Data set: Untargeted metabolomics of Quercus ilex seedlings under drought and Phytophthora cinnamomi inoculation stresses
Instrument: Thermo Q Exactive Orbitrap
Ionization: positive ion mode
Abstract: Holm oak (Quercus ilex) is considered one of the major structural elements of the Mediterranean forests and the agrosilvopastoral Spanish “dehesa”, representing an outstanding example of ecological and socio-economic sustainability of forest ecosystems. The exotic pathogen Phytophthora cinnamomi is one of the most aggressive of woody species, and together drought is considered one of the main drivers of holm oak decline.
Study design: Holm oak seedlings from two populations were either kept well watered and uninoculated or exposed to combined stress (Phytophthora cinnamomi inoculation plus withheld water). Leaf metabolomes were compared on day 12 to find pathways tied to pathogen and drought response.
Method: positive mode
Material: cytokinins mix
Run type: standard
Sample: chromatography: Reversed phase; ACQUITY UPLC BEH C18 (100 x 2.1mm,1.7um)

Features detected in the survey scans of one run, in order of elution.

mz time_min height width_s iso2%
105.9628 7.42 1.3e5 20 -
100.9567 7.42 1.2e5 10 -
179.1038 7.44 5.5e5 3 -
139.1117 7.44 4.4e5 7 -
157.1222 7.44 2.9e5 6 -
192.1381 7.44 2.4e5 9 -
251.1851 7.44 1.2e5 42 -
163.9941 7.44 9.5e4 6 -
251.1252 7.45 9.2e5 3 -
399.1777 7.45 6.3e5 4 -
149.0181 7.45 3.7e5 12 -
163.1116 7.45 3.7e5 4 -
227.0887 7.45 1.2e5 12 -
143.0383 7.45 1.1e5 11 -
152.0707 7.45 8.9e4 4 -
109.0646 7.47 2.1e5 15 -
239.0886 7.47 1.1e5 8 -
113.0343 7.47 1.1e5 6 -
116.9480 7.47 1.1e5 5 -
281.1359 7.48 1.4e5 3 -
182.9022 7.48 9.7e4 8 -
226.9003 7.48 9.3e4 6 -
116.9822 7.49 4.5e5 4 -
127.0153 7.49 2.7e5 269 -
269.1357 7.49 1.4e5 29 -
203.0315 7.49 1.3e5 12 -
103.9554 7.49 1.0e5 22 -
223.1301 7.52 3.5e5 5 -
201.1484 7.52 1.8e5 4 -
119.0854 7.52 1.0e5 7 -
325.1409 7.53 7.4e5 3 -
241.1408 7.53 4.1e5 5 -
369.1883 7.53 1.6e5 15 -
169.1586 7.53 1.4e5 3 -
120.0196 7.53 1.3e5 18 -
276.1990 7.53 1.2e5 11 -
149.0231 7.55 1.2e6 4 -
223.0965 7.55 8.8e5 4 -
252.1569 7.55 4.4e5 3 -
181.0494 7.55 3.4e5 5 -
199.1301 7.55 2.7e5 5 -
136.1121 7.55 1.1e5 14 -
177.0545 7.56 1.2e6 4 -
163.0389 7.56 4.4e5 5 -
223.9976 7.56 1.1e5 15 -
125.0233 7.56 1.1e5 17 -
173.0416 7.56 9.8e4 7 -
265.1409 7.57 1.8e5 3 -
197.1159 7.59 1.2e5 9 -
147.0136 7.59 9.8e4 8 -
211.1302 7.60 7.0e5 6 -
149.0181 7.60 3.7e5 15 -
98.9861 7.60 1.3e5 9 -
116.9926 7.60 1.1e5 11 -
142.9910 7.61 2.2e5 161 -
188.9783 7.61 2.0e5 167 -
219.0261 7.61 1.4e5 24 -
171.0653 7.61 1.4e5 27 -
209.1530 7.61 1.3e5 7 -
298.9605 7.61 1.3e5 24 -
158.9976 7.63 4.5e5 325 -
239.1252 7.63 3.9e5 4 -
223.9629 7.63 1.1e5 7 -
149.0961 7.63 1.1e5 7 -
100.9566 7.63 1.0e5 4 -
311.1828 7.64 1.4e5 4 -
184.9769 7.64 1.2e5 21 -
217.1433 7.64 1.1e5 3 -
186.2215 7.66 2.9e5 3 -
157.0498 7.66 2.3e5 83 -
214.9989 7.66 1.4e5 29 -
121.0647 7.66 1.3e5 14 -
199.9378 7.68 2.0e5 240 -
74.0680 7.68 1.1e5 6 -
149.0181 7.70 4.2e5 24 -
169.0854 7.70 1.6e5 63 -
171.0992 7.70 1.4e5 36 -
247.0120 7.70 1.1e5 11 -
116.9817 7.71 4.9e5 24 -
215.1640 7.71 1.7e5 4 -
171.0738 7.71 1.4e5 12 -
227.0887 7.71 1.2e5 18 -
178.0103 7.71 1.1e5 15 -
136.0356 7.71 1.0e5 10 -
116.9480 7.71 9.5e4 7 -
242.8732 7.72 1.3e5 22 -
241.1771 7.74 6.0e5 5 -
109.0646 7.74 1.9e5 9 -
171.0260 7.74 1.4e5 74 -
226.9003 7.74 1.3e5 21 -
160.9898 7.74 1.0e5 15 -
116.9817 7.75 4.5e5 9 -
169.0497 7.75 1.6e5 32 -
251.1852 7.75 1.4e5 15 -
173.1171 7.75 1.4e5 8 -
247.1302 7.75 1.4e5 7 -
173.9814 7.75 1.2e5 11 -
120.1017 7.75 1.0e5 4 -
193.1196 7.76 2.5e5 8 -
151.0352 7.76 1.5e5 40 -
